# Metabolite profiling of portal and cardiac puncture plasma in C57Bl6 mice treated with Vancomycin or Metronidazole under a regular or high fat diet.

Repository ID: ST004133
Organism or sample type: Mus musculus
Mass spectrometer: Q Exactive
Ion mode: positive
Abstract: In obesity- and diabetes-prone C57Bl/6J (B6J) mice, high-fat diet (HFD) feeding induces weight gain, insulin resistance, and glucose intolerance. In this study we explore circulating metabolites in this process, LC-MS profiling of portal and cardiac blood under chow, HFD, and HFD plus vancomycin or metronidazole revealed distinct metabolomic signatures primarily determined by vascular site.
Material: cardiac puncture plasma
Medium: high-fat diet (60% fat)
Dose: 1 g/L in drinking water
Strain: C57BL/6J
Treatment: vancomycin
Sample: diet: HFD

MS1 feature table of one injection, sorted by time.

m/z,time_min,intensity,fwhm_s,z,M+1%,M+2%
483.292,1.88,1.8e5,1,-,-,-
537.533,1.88,1.8e5,1,-,-,-
402.217,1.88,1.8e5,1,-,-,-
536.340,1.88,1.7e5,2,-,-,-
159.064,1.89,2.7e6,4,1,7,-
141.054,1.89,1.4e6,5,-,-,-
256.116,1.89,1.3e6,3,-,-,-
155.106,1.89,1.1e6,9,-,-,-
325.116,1.89,1.0e6,5,1,23,-
165.090,1.89,5.6e5,5,-,-,-
440.309,1.89,3.4e5,3,-,-,-
157.121,1.89,3.4e5,4,-,-,-
657.250,1.89,3.0e5,3,-,-,-
359.157,1.89,2.9e5,2,-,-,-
297.131,1.89,2.6e5,6,-,-,-
415.266,1.89,2.3e5,2,-,-,-
197.080,1.89,1.9e5,2,-,-,-
399.198,1.89,1.9e5,2,-,-,-
285.167,1.89,1.8e6,3,1,17,37
249.204,1.89,1.0e6,2,-,-,-
113.059,1.89,1.0e6,4,-,-,-
224.090,1.89,6.6e5,3,-,-,-
261.204,1.89,5.7e5,2,-,-,-
295.012,1.89,4.3e5,2,-,-,-
237.111,1.89,4.1e5,3,-,-,-
71.085,1.89,3.8e5,3,-,-,-
121.064,1.89,3.5e5,5,-,-,-
347.204,1.89,3.2e5,5,-,-,-
139.111,1.89,3.1e5,5,-,-,-
173.153,1.89,2.8e5,2,-,-,-
473.271,1.89,2.6e5,3,-,-,-
205.121,1.89,2.2e5,5,-,-,-
266.231,1.89,2.0e5,2,-,-,-
93.069,1.89,1.9e5,3,-,-,-
361.173,1.90,1.7e6,3,1,23,-
358.145,1.90,7.3e5,3,-,-,-
220.059,1.90,6.4e5,2,-,-,-
149.059,1.90,5.1e5,2,-,-,-
258.205,1.90,4.7e5,4,-,-,-
387.199,1.90,4.5e5,3,-,-,-
260.148,1.90,4.5e5,3,-,-,-
170.116,1.90,4.2e5,2,-,-,-
333.188,1.90,3.2e5,2,-,-,-
118.085,1.90,3.1e5,2,-,-,-
180.068,1.90,2.6e5,2,-,-,-
413.214,1.90,2.5e5,3,-,-,-
209.077,1.90,2.1e6,2,-,-,-
336.308,1.90,1.8e6,2,1,21,-
318.225,1.90,1.7e6,2,1,19,-
319.282,1.90,1.1e6,2,1,19,-
100.075,1.90,1.0e6,2,-,-,-
225.111,1.90,1.0e6,6,-,-,-
172.132,1.90,5.1e5,5,-,-,-
393.163,1.90,5.1e5,2,-,-,-
228.122,1.90,3.7e5,5,-,-,-
301.162,1.90,3.0e5,6,-,-,-
431.224,1.90,2.9e5,3,-,-,-
297.204,1.90,2.5e5,4,-,-,-
445.240,1.90,2.4e5,6,-,-,-
160.038,1.90,2.0e5,3,-,-,-
345.225,1.90,2.0e5,3,-,-,-
448.230,1.90,1.9e5,3,-,-,-
223.095,1.90,1.9e5,3,-,-,-
212.148,1.90,1.7e5,4,-,-,-
232.153,1.91,2.6e6,2,1,11,-
127.111,1.91,9.4e5,2,-,-,-
313.160,1.91,8.5e5,3,-,-,-
346.165,1.91,8.4e5,2,1,23,-
133.064,1.91,5.6e5,2,-,-,-
414.318,1.91,5.5e5,2,-,-,-
401.250,1.91,3.3e5,2,-,-,-
207.100,1.91,2.9e5,6,-,-,-
403.147,1.91,2.5e5,2,-,-,-
101.023,1.91,2.0e5,2,-,-,-
703.290,1.91,1.9e5,4,-,-,-
95.085,1.91,1.8e6,2,-,-,-
414.171,1.91,1.3e6,2,1,26,-
105.069,1.91,8.9e5,3,-,-,-
237.147,1.91,8.9e5,2,-,-,-
359.203,1.91,4.4e5,3,-,-,-
303.178,1.91,3.5e5,5,-,-,-
274.163,1.91,3.4e5,11,-,-,-
345.188,1.91,3.2e5,2,-,-,-
229.106,1.91,2.8e5,3,-,-,-
181.121,1.91,2.7e5,12,-,-,-
313.116,1.91,2.5e5,3,-,-,-
403.193,1.91,2.0e5,2,-,-,-
230.137,1.92,2.0e6,3,1,16,-
432.182,1.92,1.2e6,2,1,24,-
283.188,1.92,9.5e5,3,1,19,-
257.137,1.92,8.4e5,5,-,-,-
125.059,1.92,8.3e5,2,-,-,-
81.069,1.92,8.1e5,2,-,-,-
233.173,1.92,7.0e5,2,-,-,-
336.323,1.92,5.4e5,2,-,-,-
79.054,1.92,4.3e5,2,-,-,-
210.111,1.92,4.1e5,3,-,-,-
211.095,1.92,3.7e5,5,-,-,-
387.235,1.92,3.7e5,3,-,-,-
371.121,1.92,3.0e5,2,-,-,-
191.106,1.92,2.9e5,4,-,-,-
782.552,1.92,2.7e5,2,-,-,-
111.080,1.92,2.4e5,5,-,-,-
373.219,1.92,2.4e5,3,-,-,-
200.091,1.92,2.3e5,5,-,-,-
344.130,1.92,2.2e5,2,-,-,-
331.172,1.92,1.9e5,2,-,-,-
640.165,1.92,1.7e5,2,-,-,-
173.080,1.92,2.6e6,3,-,-,-
277.162,1.92,2.4e6,2,1,19,-
155.069,1.92,1.9e6,3,-,-,-
137.059,1.92,1.5e6,6,-,-,-
269.173,1.92,1.0e6,3,-,-,-
294.189,1.92,9.2e5,2,-,-,-
248.147,1.92,9.0e5,3,-,-,-
408.365,1.92,7.7e5,2,1,24,-
394.350,1.92,7.5e5,3,1,25,-
166.085,1.92,7.2e5,3,-,-,-
118.064,1.92,6.8e5,8,-,-,-
219.121,1.92,6.7e5,4,-,-,-
422.381,1.92,5.8e5,2,-,-,-
347.157,1.92,5.5e5,3,-,-,-
247.189,1.92,5.0e5,2,-,-,-
235.152,1.92,3.5e5,2,-,-,-
97.064,1.92,3.4e5,3,-,-,-
215.163,1.92,3.3e5,3,-,-,-
299.145,1.92,3.1e5,2,-,-,-
261.158,1.92,2.7e5,6,-,-,-
226.106,1.92,2.5e5,7,-,-,-
101.059,1.92,2.4e5,3,-,-,-
377.323,1.92,2.4e5,2,-,-,-
178.085,1.92,2.3e5,2,-,-,-
472.224,1.92,2.3e5,2,-,-,-
153.090,1.92,1.3e6,8,1,14,-
139.075,1.92,9.7e5,4,-,-,-
183.101,1.92,9.4e5,10,-,-,-
195.101,1.92,8.7e5,5,-,-,-
389.151,1.92,7.4e5,2,-,-,-
256.225,1.92,7.2e5,2,-,-,-
242.145,1.92,5.8e5,2,-,-,-
452.391,1.92,5.0e5,2,-,-,-
127.075,1.92,4.7e5,5,-,-,-
183.077,1.92,3.9e5,2,-,-,-
306.189,1.92,3.7e5,2,-,-,-
205.106,1.92,3.6e5,3,-,-,-
359.121,1.92,3.5e5,2,-,-,-
463.267,1.92,3.4e5,2,-,-,-
149.095,1.92,2.7e5,5,-,-,-
95.049,1.92,2.5e5,2,-,-,-
229.178,1.92,2.3e5,2,-,-,-
389.131,1.92,1.8e5,4,-,-,-
402.085,1.93,2.6e6,2,1,19,-
755.553,1.93,2.4e6,2,1,50,18
244.189,1.93,2.3e6,2,1,15,-
76.272,1.93,1.9e6,2,-,-,-
226.179,1.93,1.9e6,3,1,14,-
253.118,1.93,1.5e6,2,1,11,-
289.162,1.93,1.3e6,3,1,22,-
263.147,1.93,1.3e6,3,1,16,-
243.121,1.93,1.3e6,5,-,-,-
380.334,1.93,1.2e6,2,1,19,-
700.566,1.93,1.2e6,2,1,48,-
234.132,1.93,1.2e6,2,-,-,-
76.271,1.93,1.2e6,2,-,-,-
361.137,1.93,1.2e6,2,1,19,-
738.527,1.93,1.0e6,2,1,43,-
784.659,1.93,8.6e5,2,1,50,-
76.384,1.93,6.6e5,2,-,-,-
559.170,1.93,6.5e5,2,-,-,-
280.173,1.93,6.4e5,2,-,-,-
167.069,1.93,6.4e5,6,-,-,-
424.360,1.93,5.9e5,2,1,23,-
438.376,1.93,5.9e5,2,-,-,-
370.059,1.93,5.8e5,2,-,-,-
708.445,1.93,5.7e5,3,1,40,-
462.264,1.93,5.6e5,3,-,-,-
756.627,1.93,5.3e5,1,-,-,-
345.142,1.93,4.6e5,2,-,-,-
782.643,1.93,4.5e5,2,1,52,-
783.584,1.93,4.5e5,2,1,47,-
377.168,1.93,4.4e5,2,-,-,-
154.085,1.93,4.4e5,3,-,-,-
391.147,1.93,4.1e5,3,-,-,-
328.318,1.93,3.9e5,2,-,-,-
172.169,1.93,3.9e5,2,-,-,-
175.147,1.93,3.7e5,2,-,-,-
716.560,1.93,3.7e5,2,-,-,-
230.101,1.93,3.6e5,2,-,-,-
766.557,1.93,3.5e5,2,-,-,-
76.382,1.93,3.3e5,2,-,-,-
198.111,1.93,3.2e5,2,-,-,-
718.576,1.93,3.2e5,2,-,-,-
458.344,1.93,3.2e5,2,-,-,-
540.231,1.93,3.2e5,3,-,-,-
363.308,1.93,3.1e5,2,-,-,-
734.571,1.93,3.1e5,2,-,-,-
346.145,1.93,2.8e5,2,-,-,-
466.407,1.93,2.6e5,2,-,-,-
682.556,1.93,2.5e5,2,-,-,-
405.126,1.93,2.5e5,1,-,-,-
